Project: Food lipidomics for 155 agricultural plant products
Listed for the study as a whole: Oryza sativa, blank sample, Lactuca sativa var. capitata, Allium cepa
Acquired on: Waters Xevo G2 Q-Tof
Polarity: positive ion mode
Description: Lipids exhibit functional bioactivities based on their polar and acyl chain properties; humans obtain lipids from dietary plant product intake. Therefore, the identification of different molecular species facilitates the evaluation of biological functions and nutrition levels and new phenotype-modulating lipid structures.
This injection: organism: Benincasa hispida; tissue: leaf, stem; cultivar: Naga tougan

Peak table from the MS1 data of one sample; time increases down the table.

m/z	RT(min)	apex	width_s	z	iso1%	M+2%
197.169	11.20	3.4e2	1	-	-	-
997.945	11.21	9.6e2	5	-	-	-
1085.816	11.21	7.7e2	3	-	-	-
690.485	11.21	6.8e2	1	-	-	-
199.167	11.21	4.7e2	3	-	-	-
689.499	11.21	4.2e2	3	-	-	-
1083.806	11.21	6.5e2	2	-	-	-
427.377	11.21	5.1e2	7	-	-	-
1000.881	11.21	4.2e2	4	-	-	-
155.118	11.22	5.8e2	3	-	-	-
1023.977	11.22	5.2e2	2	-	-	-
450.362	11.22	3.3e2	2	-	-	-
1064.977	11.22	3.2e2	2	-	-	-
981.900	11.22	9.5e2	3	-	-	-
183.149	11.22	8.0e2	14	-	-	-
207.157	11.22	3.3e2	2	-	-	-
872.556	11.23	5.6e2	4	-	-	-
984.956	11.23	4.9e2	3	-	-	-
758.569	11.23	4.0e2	1	-	-	-
714.501	11.23	3.6e2	3	-	-	-
1010.965	11.24	4.4e2	5	-	-	-
969.957	11.24	3.6e2	2	-	-	-
125.105	11.24	6.9e2	3	-	-	-
872.595	11.24	6.3e2	3	-	-	-
968.923	11.24	6.3e2	4	-	-	-
170.155	11.24	3.4e2	2	-	-	-
167.037	11.24	3.3e2	1	-	-	-
114.092	11.25	8.9e2	7	-	-	-
1083.819	11.25	5.2e2	2	-	-	-
392.294	11.26	4.5e2	4	-	-	-
1086.825	11.26	3.5e2	2	-	-	-
981.941	11.26	1.4e3	3	-	-	-
983.947	11.26	1.4e3	6	-	-	-
1056.995	11.26	6.4e2	3	1	27	-
279.158	11.26	6.1e2	4	-	-	-
945.873	11.26	5.7e2	3	-	-	-
997.944	11.26	5.1e2	1	-	-	-
1036.999	11.26	4.0e2	2	-	-	-
1302.158	11.26	3.6e2	2	-	-	-
170.150	11.26	5.8e2	1	-	-	-
872.568	11.26	5.1e2	2	-	-	-
1010.929	11.26	4.6e2	3	-	-	-
1301.175	11.26	4.4e2	3	-	-	-
156.139	11.26	4.2e2	2	-	-	-
945.855	11.27	6.6e2	3	-	-	-
409.381	11.27	6.5e2	2	-	-	-
969.938	11.27	6.3e2	3	-	-	-
907.537	11.27	3.2e2	2	-	-	-
1036.950	11.28	6.5e2	2	-	-	-
301.214	11.28	4.5e2	2	-	-	-
717.522	11.28	4.2e2	1	-	-	-
946.871	11.28	4.1e2	3	-	-	-
151.123	11.28	6.9e2	2	-	-	-
536.429	11.28	4.5e2	2	-	-	-
167.033	11.28	3.9e2	6	-	-	-
892.874	11.28	3.7e2	2	-	-	-
450.355	11.29	3.2e2	4	-	-	-
943.925	11.29	7.6e2	4	-	-	-
125.109	11.29	6.8e2	7	-	-	-
142.125	11.29	4.4e2	5	-	-	-
712.475	11.29	4.2e2	2	-	-	-
968.940	11.29	8.3e2	2	-	-	-
688.488	11.29	7.0e2	7	-	-	-
536.439	11.29	5.3e2	2	-	-	-
1047.945	11.30	5.2e2	3	-	-	-
207.163	11.30	4.7e2	2	-	-	-
409.386	11.31	6.1e2	2	-	-	-
199.171	11.31	5.3e2	2	-	-	-
1047.964	11.31	3.6e2	2	-	-	-
969.950	11.31	4.0e2	1	1	48	-
892.888	11.31	3.9e2	3	-	-	-
716.526	11.31	3.5e2	3	-	-	-
139.123	11.32	5.8e2	6	-	-	-
994.912	11.32	5.1e2	1	-	-	-
183.150	11.32	5.9e2	2	-	-	-
139.127	11.32	4.5e2	2	-	-	-
207.153	11.32	4.3e2	4	-	-	-
1046.970	11.33	6.2e2	3	-	-	-
451.357	11.33	5.4e2	2	-	-	-
170.160	11.33	3.9e2	2	-	-	-
892.546	11.33	4.5e2	3	-	-	-
137.105	11.34	3.7e2	2	-	-	-
894.564	11.34	3.6e2	3	-	-	-
149.021	11.35	8.4e2	2	-	-	-
410.382	11.35	3.9e2	3	-	-	-
142.123	11.35	8.0e2	3	-	-	-
942.936	11.35	6.1e2	2	-	-	-
967.909	11.35	4.2e2	1	-	-	-
450.346	11.35	4.0e2	2	-	-	-
671.462	11.35	3.4e2	3	-	-	-
279.158	11.35	4.4e2	3	-	-	-
981.912	11.35	3.3e2	2	-	-	-
996.952	11.36	5.0e2	2	-	-	-
850.829	11.36	4.0e2	2	-	-	-
1245.029	11.37	5.8e2	3	-	-	-
1047.961	11.37	3.6e2	3	-	-	-
693.447	11.37	3.6e2	3	-	-	-
409.386	11.37	1.0e3	3	-	-	-
155.119	11.37	8.1e2	3	-	-	-
151.125	11.37	6.7e2	14	-	-	-
